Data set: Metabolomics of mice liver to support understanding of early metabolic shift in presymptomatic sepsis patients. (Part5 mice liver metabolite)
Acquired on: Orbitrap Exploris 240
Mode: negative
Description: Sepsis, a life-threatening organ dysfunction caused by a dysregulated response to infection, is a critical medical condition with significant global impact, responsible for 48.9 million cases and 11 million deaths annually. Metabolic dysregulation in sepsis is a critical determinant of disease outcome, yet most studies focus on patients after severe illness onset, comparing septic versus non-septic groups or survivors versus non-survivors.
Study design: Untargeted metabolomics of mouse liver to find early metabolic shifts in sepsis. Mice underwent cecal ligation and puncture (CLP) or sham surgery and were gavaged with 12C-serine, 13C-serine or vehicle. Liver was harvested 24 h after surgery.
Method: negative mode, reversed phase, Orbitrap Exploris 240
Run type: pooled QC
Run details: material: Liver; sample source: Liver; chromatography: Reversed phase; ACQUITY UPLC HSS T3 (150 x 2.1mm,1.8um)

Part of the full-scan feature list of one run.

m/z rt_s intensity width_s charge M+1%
163.025 72 1.4e5 4 - -
255.110 72 5.7e4 3 - -
298.115 73 2.7e5 3 - -
126.904 73 2.4e5 4 - -
211.001 73 1.9e5 3 - -
171.041 73 1.2e5 3 - -
362.875 73 1.0e5 9 - -
99.009 73 8.2e4 10 - -
264.041 73 8.1e4 3 - -
170.997 73 6.7e4 3 - -
286.989 73 5.9e4 3 - -
87.009 74 2.6e5 4 - -
245.971 74 2.2e5 3 - -
246.073 74 2.2e5 3 - -
323.979 74 2.1e5 5 1 15
379.021 74 2.1e5 3 - -
135.030 74 2.1e5 3 - -
75.009 74 2.0e5 4 - -
347.019 74 2.0e5 3 - -
277.033 74 1.8e5 3 - -
273.979 74 1.8e5 3 - -
259.105 74 1.7e5 3 - -
346.010 74 1.6e5 3 - -
85.030 74 1.6e5 4 - -
275.045 74 1.5e5 3 - -
205.053 74 1.4e5 2 - -
326.110 74 1.2e5 3 - -
114.028 74 1.2e5 3 - -
370.026 74 1.2e5 3 - -
203.087 74 1.1e5 4 - -
218.043 74 1.1e5 3 - -
278.981 74 7.6e4 3 - -
343.995 74 6.2e4 3 - -
158.939 74 5.1e4 6 - -
300.040 74 2.4e5 3 - -
403.036 74 2.3e5 3 - -
228.799 74 1.5e5 3 - -
181.072 74 1.4e5 3 - -
306.969 74 1.4e5 3 - -
424.032 74 1.3e5 3 - -
167.952 74 9.8e4 3 - -
267.030 74 9.2e4 5 - -
217.048 74 7.2e4 3 - -
182.066 74 6.9e4 3 - -
125.024 74 6.3e4 3 - -
487.000 74 5.7e4 3 - -
314.984 74 5.6e4 4 - -
171.947 74 5.1e4 7 - -
339.838 75 2.1e5 3 1 20
295.025 75 1.4e5 4 - -
275.054 75 1.1e5 3 - -
172.831 75 8.5e4 3 - -
260.137 75 8.1e4 2 - -
229.047 75 6.8e4 3 - -
311.844 75 4.5e4 3 - -
247.041 76 2.3e5 3 - -
151.061 76 1.8e5 3 - -
339.110 76 1.4e5 3 - -
397.116 76 1.4e5 3 - -
249.020 76 1.1e5 6 - -
118.993 76 8.4e4 17 - -
247.058 76 7.7e4 4 - -
187.038 76 6.6e4 2 - -
120.013 76 5.8e4 2 - -
338.114 76 5.4e4 3 - -
221.025 76 4.9e4 5 - -
260.089 76 2.0e5 5 1 11
194.103 76 1.8e5 2 - -
308.099 76 1.4e5 3 - -
162.983 76 1.3e5 12 - -
197.067 76 6.1e4 3 - -
180.879 76 5.3e4 3 - -
230.126 76 4.8e4 3 - -
159.869 77 1.6e5 4 - -
178.881 77 1.1e5 3 - -
145.941 77 4.4e4 75 - -
239.949 77 3.9e4 3 - -
297.955 78 8.5e4 3 - -
174.088 78 8.4e4 3 - -
131.083 78 7.2e4 3 - -
272.054 78 5.9e4 3 - -
265.949 78 4.2e4 5 - -
339.898 78 2.7e5 3 - -
341.895 78 2.7e5 3 1 7
333.932 78 2.1e5 3 - -
313.950 78 1.5e5 6 1 16
164.039 78 1.4e5 3 - -
335.929 78 1.4e5 3 - -
293.013 78 1.2e5 3 - -
307.915 78 1.1e5 5 - -
387.115 78 9.9e4 3 - -
163.847 78 9.4e4 3 - -
275.002 78 8.4e4 3 - -
301.926 78 6.3e4 5 - -
357.104 78 6.2e4 3 - -
214.997 78 5.7e4 3 - -
377.086 78 4.6e4 3 - -
177.913 78 3.8e4 4 - -
195.811 79 2.4e5 5 - -
244.142 79 2.0e5 3 - -
247.963 79 1.9e5 4 - -
255.822 79 1.3e5 10 - -
199.805 79 1.3e5 5 - -
239.931 79 1.1e5 3 - -
277.904 79 1.1e5 2 - -
242.079 79 9.3e4 3 - -
187.861 79 9.1e4 10 - -
172.830 79 7.9e4 10 - -
189.858 79 7.1e4 9 - -
293.969 79 6.7e4 3 - -
265.015 79 5.5e4 3 - -
259.816 79 5.2e4 5 - -
265.929 79 5.0e4 3 - -
158.847 79 4.9e4 9 - -
219.009 79 4.7e4 2 - -
296.917 79 4.4e4 3 - -
285.936 79 3.8e4 3 - -
257.819 80 1.4e5 5 - -
170.833 80 1.2e5 10 - -
380.924 80 8.9e4 3 - -
177.041 80 8.6e4 3 - -
382.921 80 7.8e4 3 - -
271.915 80 7.6e4 4 - -
345.864 80 2.6e5 3 - -
175.072 80 2.2e5 3 - -
347.861 80 2.2e5 3 - -
216.099 80 2.1e5 3 - -
344.948 80 2.0e5 4 1 10
233.078 80 1.9e5 3 - -
283.939 80 1.5e5 4 - -
274.919 80 1.5e5 2 - -
145.062 80 1.4e5 7 - -
284.947 80 1.3e5 3 - -
319.000 80 1.1e5 4 1 14
313.881 80 1.0e5 3 - -
168.836 80 9.3e4 10 - -
266.088 80 8.8e4 4 - -
254.986 80 7.6e4 3 - -
307.892 80 7.4e4 3 - -
459.024 80 7.1e4 2 - -
185.845 80 7.1e4 11 - -
310.895 80 6.3e4 2 - -
349.857 80 6.1e4 3 - -
369.898 80 6.0e4 2 - -
152.996 80 5.5e4 3 - -
384.072 80 4.8e4 3 - -
152.002 81 2.4e5 3 - -
110.976 81 1.7e5 3 - -
290.172 81 6.4e4 3 - -
230.151 81 6.3e4 3 - -
368.059 82 2.5e5 3 - -
189.957 82 1.8e5 3 - -
225.934 82 1.2e5 3 - -
181.925 82 1.1e5 3 - -
114.031 82 9.0e4 3 - -
235.963 82 8.4e4 2 - -
219.899 82 6.7e4 2 - -
254.936 82 6.0e4 3 - -
97.004 82 5.9e4 3 - -
161.004 82 5.1e4 3 - -
274.152 82 5.0e4 3 - -
256.933 82 4.9e4 3 - -
288.132 82 3.8e4 2 - -
238.912 82 3.8e4 2 - -
300.040 83 1.8e5 3 - -
166.029 83 1.2e5 3 - -
207.009 83 4.5e4 3 - -
146.082 84 2.5e5 3 - -
152.120 84 1.8e5 3 - -
126.881 84 1.6e5 5 - -
136.910 84 1.2e5 5 - -
170.871 84 1.2e5 5 - -
128.878 84 1.1e5 5 - -
273.121 84 8.8e4 3 - -
172.868 84 8.3e4 7 - -
315.949 84 6.6e4 3 - -
105.019 84 6.0e4 3 - -
334.011 84 4.7e4 3 - -
246.955 84 4.0e4 3 - -
341.835 84 3.7e4 9 - -
180.974 84 1.3e5 13 - -
558.065 84 1.3e5 3 - -
183.848 84 1.1e5 10 - -
339.838 84 1.0e5 11 - -
246.110 84 8.9e4 3 - -
256.955 84 7.9e4 11 - -
215.067 84 5.9e4 3 - -
138.907 84 4.1e4 4 - -
180.900 85 8.2e4 6 - -
238.858 85 4.6e4 6 - -
200.933 85 3.8e4 43 - -
233.078 86 1.3e5 3 - -
219.863 86 1.3e5 3 - -
221.843 86 1.3e5 7 - -
161.850 86 1.1e5 4 - -
163.847 86 1.1e5 4 - -
343.995 86 1.0e5 25 - -
209.834 86 9.8e4 4 - -
129.867 86 5.7e4 3 - -
189.870 86 5.0e4 4 - -
